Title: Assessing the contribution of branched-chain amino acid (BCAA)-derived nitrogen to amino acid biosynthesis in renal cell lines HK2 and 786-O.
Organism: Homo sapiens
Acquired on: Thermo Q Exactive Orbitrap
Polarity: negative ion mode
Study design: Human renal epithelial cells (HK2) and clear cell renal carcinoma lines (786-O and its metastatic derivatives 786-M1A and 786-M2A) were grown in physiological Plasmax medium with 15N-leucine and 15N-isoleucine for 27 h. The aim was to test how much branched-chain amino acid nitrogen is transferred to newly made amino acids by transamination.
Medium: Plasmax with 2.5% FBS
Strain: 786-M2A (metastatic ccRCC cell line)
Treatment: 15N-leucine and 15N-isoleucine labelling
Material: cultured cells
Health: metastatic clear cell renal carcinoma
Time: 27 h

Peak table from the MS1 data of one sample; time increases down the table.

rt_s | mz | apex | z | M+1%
687 | 78.919 | 2.0e5 | - | -
687 | 102.064 | 1.8e5 | - | -
688 | 145.008 | 2.2e5 | - | -
688 | 80.917 | 2.0e5 | - | -
688 | 94.993 | 1.5e5 | - | -
688 | 280.103 | 1.1e5 | - | -
688 | 258.920 | 6.8e4 | - | -
688 | 229.991 | 5.4e4 | - | -
689 | 166.996 | 2.2e5 | - | -
689 | 258.038 | 2.0e5 | - | -
689 | 227.936 | 1.2e5 | - | -
689 | 92.025 | 8.6e4 | - | -
689 | 179.027 | 6.7e4 | - | -
689 | 428.025 | 6.6e4 | - | -
689 | 396.956 | 6.4e4 | - | -
689 | 284.098 | 5.9e4 | - | -
691 | 99.009 | 5.0e5 | - | -
691 | 487.099 | 3.5e5 | 1 | 26
691 | 179.047 | 3.2e5 | - | -
691 | 179.063 | 2.2e5 | - | -
691 | 141.019 | 1.3e5 | - | -
691 | 113.024 | 1.3e5 | - | -
691 | 206.988 | 8.4e4 | - | -
691 | 171.041 | 6.3e4 | - | -
691 | 298.989 | 6.2e4 | - | -
691 | 285.020 | 5.8e4 | - | -
691 | 323.028 | 5.7e4 | - | -
691 | 174.946 | 5.4e4 | - | -
691 | 172.970 | 5.3e4 | - | -
692 | 134.047 | 4.3e5 | 1 | 10
692 | 201.037 | 4.2e5 | - | -
692 | 125.024 | 2.3e5 | - | -
692 | 263.038 | 1.7e5 | - | -
692 | 241.030 | 1.6e5 | - | -
692 | 239.016 | 1.0e5 | - | -
692 | 113.061 | 7.9e4 | - | -
692 | 203.067 | 6.0e4 | - | -
692 | 190.972 | 5.7e4 | - | -
692 | 223.045 | 5.7e4 | - | -
693 | 84.009 | 7.0e5 | - | -
693 | 258.981 | 6.0e5 | 1 | 9
693 | 278.980 | 4.3e5 | - | -
693 | 225.061 | 2.4e5 | - | -
693 | 239.022 | 2.3e5 | - | -
693 | 367.104 | 2.0e5 | - | -
693 | 239.077 | 1.8e5 | - | -
693 | 344.975 | 1.5e5 | - | -
693 | 349.161 | 1.5e5 | - | -
693 | 281.150 | 1.2e5 | - | -
693 | 245.027 | 1.0e5 | - | -
693 | 144.995 | 1.0e5 | - | -
693 | 78.959 | 9.5e4 | - | -
693 | 144.030 | 7.7e4 | - | -
693 | 130.095 | 7.0e4 | - | -
693 | 307.002 | 6.6e4 | - | -
694 | 168.990 | 8.1e5 | 1 | 5
694 | 429.057 | 5.6e5 | 1 | 14
694 | 103.999 | 5.1e5 | - | -
694 | 102.056 | 4.7e5 | - | -
694 | 293.175 | 4.0e5 | - | -
694 | 417.187 | 3.9e5 | 1 | 22
694 | 169.098 | 2.7e5 | - | -
694 | 87.008 | 2.2e5 | - | -
694 | 235.013 | 2.0e5 | - | -
694 | 283.029 | 1.9e5 | - | -
694 | 188.092 | 1.8e5 | - | -
694 | 94.993 | 1.6e5 | - | -
694 | 346.055 | 1.3e5 | - | -
694 | 219.048 | 1.3e5 | - | -
694 | 259.022 | 1.0e5 | - | -
694 | 257.033 | 9.6e4 | - | -
694 | 159.029 | 9.6e4 | - | -
694 | 143.034 | 8.1e4 | - | -
694 | 116.959 | 8.1e4 | - | -
694 | 97.029 | 6.2e4 | - | -
694 | 222.061 | 5.3e4 | - | -
696 | 125.900 | 3.3e5 | - | -
696 | 221.012 | 3.1e5 | - | -
696 | 238.127 | 2.3e5 | - | -
696 | 179.079 | 1.5e5 | - | -
696 | 177.040 | 9.4e4 | - | -
696 | 361.007 | 8.7e4 | - | -
696 | 473.238 | 7.1e4 | - | -
696 | 246.967 | 7.0e4 | - | -
696 | 396.114 | 6.6e4 | - | -
697 | 316.999 | 1.1e5 | - | -
697 | 392.565 | 7.3e4 | - | -
697 | 494.047 | 6.9e4 | - | -
697 | 179.036 | 6.3e4 | - | -
697 | 632.069 | 5.9e4 | - | -
697 | 260.128 | 5.3e4 | - | -
698 | 650.038 | 3.9e5 | 1 | 40
698 | 111.020 | 1.4e5 | - | -
698 | 118.918 | 1.1e5 | - | -
698 | 96.985 | 1.0e5 | - | -
698 | 125.097 | 1.0e5 | - | -
698 | 294.179 | 9.3e4 | - | -
698 | 132.923 | 8.9e4 | - | -
698 | 650.537 | 7.0e4 | - | -
700 | 123.902 | 7.7e5 | - | -
700 | 644.020 | 1.1e5 | 1 | 42
700 | 628.556 | 8.7e4 | - | -
700 | 639.046 | 8.6e4 | 2 | 67
700 | 666.003 | 7.7e4 | - | -
700 | 232.010 | 5.9e4 | - | -
701 | 210.028 | 3.4e5 | - | -
701 | 273.037 | 1.3e5 | - | -
701 | 411.089 | 1.2e5 | - | -
701 | 710.047 | 7.2e4 | - | -
702 | 96.977 | 3.2e5 | - | -
702 | 125.900 | 2.5e5 | - | -
702 | 672.019 | 2.0e5 | 1 | 29
702 | 292.891 | 1.2e5 | - | -
702 | 219.166 | 9.1e4 | - | -
702 | 265.147 | 6.5e4 | - | -
703 | 313.930 | 3.8e5 | - | -
703 | 311.901 | 5.4e4 | - | -
703 | 391.908 | 5.3e4 | - | -
705 | 95.980 | 4.5e5 | - | -
705 | 310.901 | 2.5e5 | - | -
705 | 192.911 | 1.8e5 | - | -
705 | 140.978 | 8.4e4 | - | -
705 | 223.028 | 8.2e4 | - | -
705 | 118.927 | 6.6e4 | - | -
705 | 370.868 | 6.3e4 | - | -
706 | 314.930 | 6.8e4 | - | -
707 | 613.139 | 5.1e5 | 1 | 27
707 | 184.967 | 2.0e5 | - | -
707 | 350.860 | 1.2e5 | 1 | 28
707 | 274.880 | 7.8e4 | - | -
707 | 262.144 | 7.0e4 | - | -
708 | 146.965 | 4.6e5 | - | -
708 | 96.977 | 3.2e5 | - | -
708 | 80.917 | 2.0e5 | - | -
708 | 196.902 | 1.5e5 | - | -
708 | 114.934 | 9.1e4 | - | -
708 | 332.859 | 7.1e4 | - | -
710 | 272.883 | 8.0e5 | - | -
710 | 195.905 | 5.8e5 | 1 | 10
710 | 102.056 | 3.7e5 | - | -
710 | 76.970 | 3.1e5 | - | -
710 | 252.883 | 1.6e5 | - | -
710 | 94.993 | 1.4e5 | - | -
710 | 142.917 | 1.1e5 | - | -
710 | 94.984 | 6.9e4 | - | -
710 | 330.861 | 6.6e4 | - | -
710 | 101.981 | 6.0e4 | - | -
711 | 125.899 | 2.1e5 | - | -
711 | 117.928 | 1.9e5 | - | -
711 | 78.919 | 1.9e5 | - | -
711 | 273.882 | 1.8e5 | - | -
711 | 254.881 | 1.6e5 | - | -
711 | 188.939 | 1.5e5 | - | -
711 | 206.949 | 8.7e4 | - | -
711 | 312.914 | 7.2e4 | - | -
712 | 156.943 | 3.7e5 | - | -
712 | 228.931 | 3.7e5 | - | -
712 | 334.895 | 2.2e5 | - | -
712 | 222.914 | 1.9e5 | - | -
712 | 140.919 | 1.1e5 | - | -
712 | 268.924 | 7.5e4 | - | -
712 | 180.066 | 6.8e4 | - | -
712 | 434.842 | 6.1e4 | - | -
712 | 288.886 | 5.6e4 | - | -
714 | 146.965 | 7.3e5 | - | -
714 | 89.024 | 4.4e5 | - | -
714 | 328.878 | 1.5e5 | - | -
714 | 166.957 | 1.3e5 | - | -
714 | 400.867 | 1.3e5 | - | -
714 | 118.918 | 8.6e4 | - | -
714 | 231.027 | 6.0e4 | - | -
715 | 135.018 | 6.2e5 | - | -
716 | 116.007 | 4.8e5 | - | -
716 | 262.907 | 2.3e5 | - | -
716 | 122.967 | 1.5e5 | - | -
716 | 394.850 | 1.2e5 | - | -
716 | 124.001 | 6.3e4 | - | -
716 | 455.070 | 5.5e4 | - | -
717 | 162.960 | 3.1e5 | - | -
717 | 294.903 | 1.9e5 | - | -
717 | 94.993 | 1.6e5 | - | -
717 | 134.961 | 1.2e5 | - | -
717 | 306.979 | 1.1e5 | - | -
717 | 155.107 | 8.7e4 | - | -
717 | 219.142 | 6.0e4 | - | -
717 | 114.991 | 5.4e4 | - | -
719 | 121.029 | 8.5e5 | - | -
719 | 133.007 | 4.4e5 | - | -
719 | 217.991 | 3.8e5 | - | -
719 | 236.987 | 2.5e5 | - | -
719 | 154.996 | 2.4e5 | - | -
719 | 80.012 | 2.2e5 | - | -
719 | 94.964 | 6.2e4 | - | -
720 | 384.956 | 2.7e5 | - | -
720 | 78.959 | 2.1e5 | - | -
720 | 454.571 | 1.6e5 | - | -
720 | 139.975 | 6.3e4 | - | -
721 | 289.017 | 6.4e5 | - | -
721 | 215.936 | 1.8e5 | - | -
721 | 224.915 | 1.4e5 | - | -
721 | 171.102 | 1.0e5 | - | -
722 | 331.947 | 6.3e5 | - | -
722 | 232.939 | 4.1e5 | - | -
722 | 274.025 | 3.4e5 | - | -
722 | 92.021 | 2.2e5 | - | -
722 | 115.920 | 1.8e5 | - | -
722 | 252.972 | 1.1e5 | - | -
722 | 169.065 | 9.8e4 | - | -
722 | 260.892 | 9.4e4 | - | -
722 | 611.143 | 7.3e4 | - | -
724 | 229.011 | 2.8e5 | - | -
724 | 308.968 | 1.6e5 | - | -
724 | 166.050 | 8.4e4 | - | -
724 | 127.040 | 7.3e4 | - | -
724 | 358.868 | 6.4e4 | - | -
725 | 272.947 | 2.3e5 | - | -
725 | 554.823 | 1.3e5 | - | -
725 | 352.913 | 8.7e4 | - | -
725 | 221.946 | 5.7e4 | - | -
725 | 237.980 | 5.6e4 | - | -
726 | 238.976 | 1.9e5 | - | -
728 | 140.011 | 6.1e5 | - | -
728 | 652.797 | 1.1e5 | - | -
728 | 237.988 | 1.1e5 | - | -
728 | 196.885 | 9.8e4 | - | -
728 | 646.782 | 7.2e4 | - | -
728 | 680.786 | 6.7e4 | - | -
728 | 110.975 | 6.1e4 | - | -
729 | 152.986 | 2.4e5 | - | -
729 | 221.059 | 2.0e5 | - | -
729 | 172.025 | 1.7e5 | - | -
730 | 180.951 | 4.4e5 | - | -
730 | 96.977 | 3.2e5 | - | -
730 | 194.953 | 2.9e5 | - | -
730 | 654.760 | 9.3e4 | - | -
730 | 153.071 | 8.3e4 | - | -
730 | 232.902 | 7.4e4 | - | -
730 | 122.024 | 6.9e4 | - | -
731 | 259.022 | 4.2e5 | - | -
731 | 427.018 | 3.7e5 | - | -
731 | 534.803 | 2.6e5 | - | -
731 | 356.999 | 2.3e5 | - | -
731 | 632.780 | 1.7e5 | - | -
731 | 135.945 | 1.2e5 | - | -
731 | 177.940 | 1.0e5 | - | -
731 | 185.081 | 9.3e4 | - | -
731 | 404.052 | 8.6e4 | - | -
731 | 363.124 | 7.4e4 | - | -
733 | 136.962 | 8.5e5 | - | -
733 | 454.837 | 1.8e5 | - | -
733 | 374.846 | 1.3e5 | - | -
733 | 472.822 | 8.9e4 | - | -
733 | 652.754 | 8.2e4 | - | -
733 | 296.894 | 7.2e4 | - | -
734 | 234.913 | 3.7e5 | - | -
734 | 80.965 | 2.5e5 | - | -
734 | 308.057 | 2.5e5 | - | -
734 | 276.894 | 1.3e5 | - | -
734 | 316.868 | 1.2e5 | - | -
734 | 214.882 | 1.2e5 | - | -
734 | 444.828 | 1.1e5 | - | -
735 | 152.927 | 1.0e6 | - | -
735 | 394.845 | 6.6e5 | 1 | 14
735 | 198.917 | 6.3e5 | - | -
735 | 178.940 | 4.7e5 | - | -
735 | 255.912 | 3.1e5 | - | -
735 | 432.855 | 2.4e5 | - | -
735 | 336.886 | 2.3e5 | - | -
735 | 352.889 | 2.2e5 | - | -
735 | 356.861 | 2.2e5 | - | -
735 | 330.869 | 2.0e5 | - | -
735 | 526.822 | 1.8e5 | - | -
735 | 392.857 | 1.5e5 | - | -
735 | 256.917 | 1.5e5 | - | -
735 | 156.936 | 1.3e5 | - | -
735 | 196.928 | 1.0e5 | - | -
735 | 189.051 | 1.0e5 | - | -
735 | 436.827 | 1.0e5 | - | -
735 | 189.004 | 9.8e4 | - | -
736 | 445.052 | 6.6e5 | 1 | 19
736 | 510.858 | 4.7e5 | - | -
736 | 175.946 | 3.0e5 | - | -
736 | 474.811 | 2.4e5 | - | -
736 | 586.853 | 1.9e5 | - | -
736 | 272.923 | 1.7e5 | - | -
736 | 296.869 | 1.6e5 | - | -
736 | 428.845 | 1.5e5 | - | -
736 | 572.787 | 1.1e5 | - | -
736 | 316.876 | 9.1e4 | - | -
736 | 132.946 | 8.6e4 | - | -
738 | 232.893 | 3.9e5 | - | -
738 | 608.835 | 2.6e5 | - | -
738 | 176.929 | 2.4e5 | - | -
738 | 256.909 | 2.0e5 | - | -
738 | 96.943 | 1.7e5 | - | -
738 | 180.899 | 1.6e5 | - | -
738 | 220.899 | 1.2e5 | - | -
738 | 116.959 | 9.2e4 | - | -
738 | 194.978 | 5.8e4 | - | -
739 | 176.927 | 4.6e5 | - | -
739 | 488.876 | 4.4e5 | - | -
739 | 145.123 | 2.8e5 | - | -
739 | 136.949 | 1.7e5 | - | -
739 | 315.879 | 1.3e5 | - | -
739 | 78.955 | 1.1e5 | - | -
739 | 332.890 | 1.0e5 | - | -
739 | 454.812 | 9.4e4 | - | -
739 | 392.903 | 9.0e4 | - | -
739 | 218.932 | 8.0e4 | - | -
740 | 610.799 | 6.0e5 | - | -
740 | 116.079 | 2.2e5 | - | -
740 | 535.036 | 1.5e5 | - | -
740 | 523.997 | 1.2e5 | - | -
740 | 176.912 | 1.2e5 | - | -
740 | 256.236 | 9.0e4 | - | -
740 | 161.045 | 7.6e4 | - | -
741 | 195.950 | 2.1e5 | - | -
741 | 706.811 | 1.2e5 | - | -
741 | 364.944 | 1.1e5 | - | -
741 | 514.823 | 1.0e5 | - | -
741 | 201.975 | 8.6e4 | - | -
741 | 137.940 | 6.7e4 | - | -
743 | 129.019 | 1.3e5 | - | -
743 | 624.799 | 1.3e5 | - | -
743 | 219.164 | 9.2e4 | - | -
743 | 668.813 | 8.4e4 | - | -
744 | 84.009 | 7.6e5 | - | -
744 | 266.967 | 5.4e5 | - | -
744 | 728.793 | 2.0e5 | - | -
744 | 185.902 | 1.5e5 | - | -
744 | 223.133 | 1.0e5 | - | -
744 | 142.050 | 1.0e5 | - | -
744 | 323.028 | 7.2e4 | - | -
745 | 96.979 | 5.2e5 | - | -
745 | 125.899 | 1.5e5 | - | -
745 | 176.958 | 1.0e5 | - | -
745 | 141.092 | 1.0e5 | - | -
745 | 338.988 | 7.4e4 | - | -
745 | 116.071 | 7.3e4 | - | -
745 | 680.787 | 7.3e4 | - | -
746 | 194.917 | 1.8e5 | - | -
746 | 241.011 | 1.5e5 | - | -
746 | 93.019 | 1.3e5 | - | -
746 | 414.885 | 6.5e4 | - | -
748 | 282.019 | 5.4e5 | 2 | 21
748 | 402.994 | 4.8e5 | - | -
748 | 630.817 | 2.9e5 | - | -
748 | 587.029 | 2.3e5 | 1 | 41
748 | 685.005 | 2.0e5 | 1 | 16
748 | 96.996 | 1.4e5 | - | -
748 | 96.957 | 1.4e5 | - | -
748 | 403.990 | 1.1e5 | - | -
748 | 86.024 | 1.0e5 | - | -
748 | 176.032 | 8.6e4 | - | -
748 | 140.976 | 7.3e4 | - | -
749 | 103.999 | 5.7e5 | - | -
749 | 175.035 | 4.1e5 | - | -
749 | 289.032 | 1.4e5 | - | -
749 | 130.087 | 6.8e4 | - | -
750 | 170.996 | 5.0e5 | - | -
750 | 194.955 | 2.6e5 | - | -
750 | 663.023 | 1.2e5 | - | -
750 | 273.012 | 9.8e4 | - | -
750 | 212.889 | 8.0e4 | - | -
750 | 177.092 | 7.9e4 | - | -
751 | 132.030 | 3.6e5 | - | -
751 | 185.081 | 1.1e5 | - | -
751 | 133.027 | 9.5e4 | - | -
751 | 213.185 | 8.3e4 | - | -
751 | 200.943 | 8.3e4 | - | -
751 | 105.055 | 8.0e4 | - | -
753 | 96.979 | 3.5e5 | - | -
753 | 110.975 | 9.4e4 | - | -
753 | 96.984 | 7.8e4 | - | -
753 | 335.101 | 7.6e4 | - | -
754 | 96.972 | 5.7e5 | - | -
754 | 96.966 | 5.6e5 | - | -
754 | 98.024 | 3.2e5 | - | -
754 | 96.981 | 1.4e5 | - | -
754 | 239.059 | 1.3e5 | - | -
754 | 78.956 | 9.3e4 | - | -
754 | 289.115 | 8.2e4 | - | -
754 | 88.004 | 8.0e4 | - | -
754 | 112.015 | 7.8e4 | - | -
755 | 168.981 | 6.7e5 | - | -
755 | 125.097 | 1.2e5 | - | -
755 | 114.936 | 8.8e4 | - | -
755 | 631.798 | 7.5e4 | - | -
755 | 180.882 | 6.6e4 | - | -
755 | 639.781 | 6.1e4 | - | -
755 | 187.900 | 6.0e4 | - | -
755 | 194.977 | 5.7e4 | - | -
756 | 149.009 | 1.9e5 | - | -
756 | 209.030 | 1.5e5 | - | -
756 | 219.185 | 8.4e4 | - | -
756 | 176.960 | 6.3e4 | - | -
756 | 116.934 | 5.5e4 | - | -
756 | 166.040 | 5.4e4 | - | -
758 | 434.863 | 2.6e5 | - | -
758 | 196.932 | 2.0e5 | - | -
